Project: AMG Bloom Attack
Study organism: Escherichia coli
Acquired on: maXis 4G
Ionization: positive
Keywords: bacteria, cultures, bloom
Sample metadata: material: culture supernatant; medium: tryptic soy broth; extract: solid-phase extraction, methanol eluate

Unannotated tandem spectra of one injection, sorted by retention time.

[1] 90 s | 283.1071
104.0532 100
112.0768 100
118.0658 100
120.0833 159
136.0744 192
138.0652 75
170.1292 88
179.1215 209
190.0874 130
193.0936 121
197.1308 75
200.0721 150
204.0339 125
207.0630 109
208.1358 84
234.1506 100
243.1060 134
256.1788 75
266.9942 75
269.1598 150
281.1077 184
283.1086 999

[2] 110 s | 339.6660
86.0968 150
110.0722 183
144.0836 101
147.0778 169
165.0771 265
166.0874 89
179.0936 249
181.0983 124
190.0657 253
193.0721 129
207.0875 225
209.0884 124
217.0771 143
227.0396 141
227.1031 134
235.0367 106
235.0843 999
236.0860 91
244.1324 331
294.1220 155
304.1064 429
322.1130 579

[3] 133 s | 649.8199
110.0719 124
155.0927 64
193.1096 98
204.0763 65
207.1235 82
217.1194 460
221.1044 223
235.1189 163
266.1260 113
285.1025 236
310.1403 68
314.1724 999
315.1749 154
349.1631 113
363.1770 104
388.1693 66
413.1604 179
493.2369 197
493.7412 95
541.7646 126
542.2654 80
649.8196 737

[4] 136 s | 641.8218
84.0445 57
110.0713 195
155.0936 68
166.0617 123
207.1256 58
217.1183 405
235.1197 232
241.1132 72
252.0812 86
266.1268 123
269.1073 439
314.1711 999
315.1743 168
363.1791 131
380.1705 99
397.1678 266
398.1712 55
485.2398 180
485.7417 79
533.7669 129
534.2685 60
641.8218 538

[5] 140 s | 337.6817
84.0450 78
101.0712 24
115.0876 24
116.0706 28
130.0508 193
136.0765 130
143.1186 747
144.1208 41
147.0774 210
171.1142 168
202.1210 22
227.1039 121
233.1304 220
244.1305 999
245.1331 96
261.1250 148
268.1674 52

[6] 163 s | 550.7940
116.0709 28
120.0805 43
127.0875 71
133.0614 57
136.0766 324
137.0791 33
155.0824 210
183.1498 101
213.0886 82
217.1344 146
230.1149 999
231.1178 131
235.1452 155
240.1721 32
245.1290 91
252.1350 52
263.1406 101
337.2249 130
360.1944 36
365.2195 175
366.2239 45
399.2057 36

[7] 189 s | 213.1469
81.0717 26
86.0901 35
88.0979 27
102.9713 55
111.0787 26
117.0538 43
125.9918 47
143.9839 27
145.0732 26
146.0768 25
154.0669 27
155.0782 28
156.1582 26
165.1350 31
184.1554 35
186.0650 24
187.1203 30
188.9666 22
197.0341 26
197.1539 23
211.1497 35
213.1491 999

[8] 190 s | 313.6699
86.1022 94
116.0717 242
132.0392 72
135.0942 169
154.1387 75
160.0573 86
168.8682 70
178.0616 132
179.0620 126
180.0648 72
182.0879 86
183.1518 140
187.0603 83
202.0357 70
206.0540 290
207.0335 86
207.0571 175
225.0914 86
273.1378 999
274.1368 91
301.1279 398
311.0789 72

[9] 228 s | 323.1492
140.0744 86
157.0790 78
160.1233 109
182.9954 109
194.0166 74
197.1312 117
211.1403 82
215.0866 132
220.0212 117
229.1549 117
241.1314 113
251.1292 159
257.0313 70
274.8452 86
280.1906 93
299.0883 82
302.1412 148
303.1244 70
316.1372 78
317.1057 268
321.1003 105
323.1519 999

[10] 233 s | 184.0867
86.0853 97
86.1011 209
89.9351 170
90.9462 277
102.9498 116
105.0341 999
108.9511 126
113.0599 97
113.9689 126
114.9515 97
115.9819 116
116.9750 121
117.0037 107
118.9426 116
141.9566 233
143.9949 175
159.9785 335
165.1057 252
169.0530 150
177.9833 179
180.0266 141
184.0886 349

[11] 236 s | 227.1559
121.0778 153
126.0551 58
171.0772 83
180.0203 61
181.1042 92
182.1582 58
184.9566 34
198.1044 74
211.1260 120
227.1573 999

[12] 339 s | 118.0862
76.9197 48
76.9351 126
91.0585 52
93.9644 60
94.9436 54
101.9399 48
104.0159 56
118.0876 999

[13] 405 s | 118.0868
76.9334 65
78.9336 49
82.0291 44
94.9476 65
96.9474 38
118.0880 999

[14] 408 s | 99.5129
88.0052 219
97.0071 999
97.1099 184
98.0071 272

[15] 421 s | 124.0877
106.0730 142
124.0883 999

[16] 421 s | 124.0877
83.0634 56
84.0446 65
105.0692 74
106.0768 65
124.0884 999

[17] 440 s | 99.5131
88.0044 322
97.0094 999
97.9891 123
97.9989 144

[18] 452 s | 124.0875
106.0734 60
115.9651 61
116.9708 39
124.0888 999

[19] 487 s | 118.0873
76.9316 44
94.9444 72
118.0893 999

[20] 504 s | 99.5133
96.9509 64
96.9734 52
97.0103 999
97.0343 128
98.0002 136

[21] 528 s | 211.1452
86.0957 140
98.0605 56
153.0570 78
154.0761 64
166.1172 62
168.0781 48
169.0916 67
183.1519 76
211.1467 999

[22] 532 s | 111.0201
88.0062 232
89.0007 72
97.0092 999
98.0080 77
106.0157 702
107.0095 127

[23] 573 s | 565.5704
85.0987 25
90.9739 24
196.1797 33
281.2990 290
281.9296 31
282.2817 751
283.2845 167
283.3318 26
284.2938 26
299.2690 23
299.3085 364
300.2961 24
300.3197 37
308.3622 31
309.1711 33
309.3264 205
310.3126 999
311.3135 236
327.3412 420
328.3358 83
399.2137 25
565.5721 571

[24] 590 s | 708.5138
251.0495 68
327.0791 145
383.1408 115
384.1461 22
439.2062 224
440.2109 80
495.2660 373
496.2699 113
497.2757 29
551.3298 115
552.3345 36
607.3922 225
608.3976 89
663.4581 999
664.4598 462
665.4657 107
708.5142 99

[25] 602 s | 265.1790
83.0592 134
84.0400 74
107.0657 62
118.0871 68
124.0832 74
148.0882 479
149.0724 89
165.1176 300
165.1414 65
166.1002 113
178.8748 83
202.8889 62
206.1439 508
207.0066 56
207.1004 74
207.1258 999
212.8639 62
231.8962 62
240.8755 77
242.8775 71
254.9125 86
261.9178 89

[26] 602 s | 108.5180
78.9990 28
81.9637 24
86.0072 148
87.0052 791
88.0037 61
90.9480 52
95.0076 25
96.0092 999
97.0104 366
98.0137 68
99.0121 51
99.9227 25
99.9471 21
104.0182 28
105.0153 79
106.0169 254
107.0144 39

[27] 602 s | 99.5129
87.0040 88
88.0056 344
89.9416 26
90.9480 29
96.0095 183
97.0105 999
98.0086 138

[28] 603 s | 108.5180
77.9990 81
86.0082 83
87.0044 999
88.0029 33
95.0096 126
96.0096 912
97.0106 170
98.0122 46
99.0140 32
99.9485 27
105.0142 130
106.0145 85

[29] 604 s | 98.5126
78.0005 62
86.0073 41
87.0049 728
88.0070 99
89.0052 21
90.9471 53
96.0098 999
96.1039 34
97.0103 279

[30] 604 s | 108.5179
77.9994 21
86.0067 87
87.0044 857
88.0037 23
90.8948 21
94.0125 20
95.0122 52
96.0099 999
97.0099 56
97.0298 23
105.0166 151

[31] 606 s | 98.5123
77.9984 65
86.0072 49
87.0050 569
88.0037 40
90.9491 46
95.0118 51
96.0091 999
97.0096 57

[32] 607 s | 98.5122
77.9984 54
87.0044 858
88.0037 29
90.9494 44
91.9217 22
95.0108 44
96.0097 999
97.0088 22

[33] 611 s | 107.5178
77.0043 163
86.0091 560
87.0054 685
87.0459 84
88.9067 96
89.9400 105
94.0126 100
95.0120 823
96.0114 999
97.9539 100
99.9462 184
105.0226 146

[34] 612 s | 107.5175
77.9978 164
86.0079 488
87.0040 999
88.0245 92
88.9331 50
90.9476 43
95.0116 614
96.0102 612
97.0104 59
98.0180 56
98.1237 67
104.0186 155
104.0453 38
105.0147 133

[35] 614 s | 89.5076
77.9993 26
86.0067 20
87.0040 999

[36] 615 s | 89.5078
78.0001 72
86.0082 50
87.0043 999

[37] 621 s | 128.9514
88.9087 151
97.0084 349
100.9376 189
109.9546 151
110.0558 283
118.0346 254
118.9456 217
118.9631 198
125.9628 151
128.9530 999

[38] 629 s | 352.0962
90.9019 74
129.9571 77
168.1392 140
174.0230 77
214.0183 94
217.0069 103
229.0269 80
237.0034 74
243.0091 77
251.0187 97
265.8912 86
267.0917 83
272.0068 77
281.0588 115
283.0465 195
285.0653 152
285.0873 115
311.0760 137
329.0808 999
330.0835 100
330.9736 120
331.0842 94

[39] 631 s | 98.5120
86.9595 136
87.0046 999
88.0034 136
90.9447 100
96.0087 790

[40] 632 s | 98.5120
87.0021 506
95.0117 90
96.0093 999

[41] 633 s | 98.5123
78.0005 87
86.0064 67
86.9122 58
86.9567 35
87.0044 999
88.0054 67
88.0227 111
95.0105 131
96.0088 431
96.0549 99

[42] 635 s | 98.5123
78.0007 143
87.0060 999
90.9478 106
92.9379 68
93.0960 57
96.0102 796

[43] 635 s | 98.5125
87.0057 999
87.0471 40
96.0104 716
97.0105 76

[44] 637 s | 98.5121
77.9976 52
87.0036 999
95.0119 82
96.0101 505
97.0103 342

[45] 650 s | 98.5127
78.0002 110
86.0055 87
87.0046 999
96.0114 589
96.0496 46

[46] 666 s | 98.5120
87.0041 873
96.0084 999
98.5116 457

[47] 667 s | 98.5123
87.0039 250
88.0252 134
90.9434 80
95.0111 116
96.0104 999

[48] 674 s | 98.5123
76.9989 98
83.0392 74
87.0050 999
96.0075 373
97.0053 143

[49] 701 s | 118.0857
76.9305 49
88.0031 60
94.9447 92
95.9437 64
100.0747 49
102.9496 37
113.9691 35
118.0841 999

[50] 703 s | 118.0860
94.9403 93
118.0859 999

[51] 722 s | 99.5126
74.9386 99
87.0013 141
88.0043 716
96.0092 382
97.0104 999
97.0555 141

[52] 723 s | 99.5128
84.0001 82
86.9991 64
88.0000 114
88.1198 75
89.0008 73
97.0095 999
98.0100 139

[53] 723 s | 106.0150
79.0524 999
103.0486 768

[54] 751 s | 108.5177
78.0015 240
87.0051 999
88.0042 123
94.0139 123
95.0138 110
96.0091 931
96.1314 44
98.0115 133
99.9471 75
100.9192 106
104.0172 79
105.0123 168

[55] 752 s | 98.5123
77.9974 56
86.0068 40
87.0042 518
88.0183 65
96.0103 999
97.0117 41

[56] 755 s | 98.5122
78.0002 22
86.0050 54
87.0038 999
88.9526 22
90.0844 28
90.9483 72
91.8619 26
95.0101 40
95.0236 28
96.0092 549
96.0799 33

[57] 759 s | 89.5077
77.0015 28
82.9984 55
86.0036 38
87.0045 999
87.0318 25

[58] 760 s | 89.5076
75.9308 28
82.0001 37
86.0068 128
87.0040 999

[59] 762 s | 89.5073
77.9970 37
83.9978 38
86.0066 79
86.9555 34
87.0043 999

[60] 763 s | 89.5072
86.0039 47
87.0042 999
87.1100 22
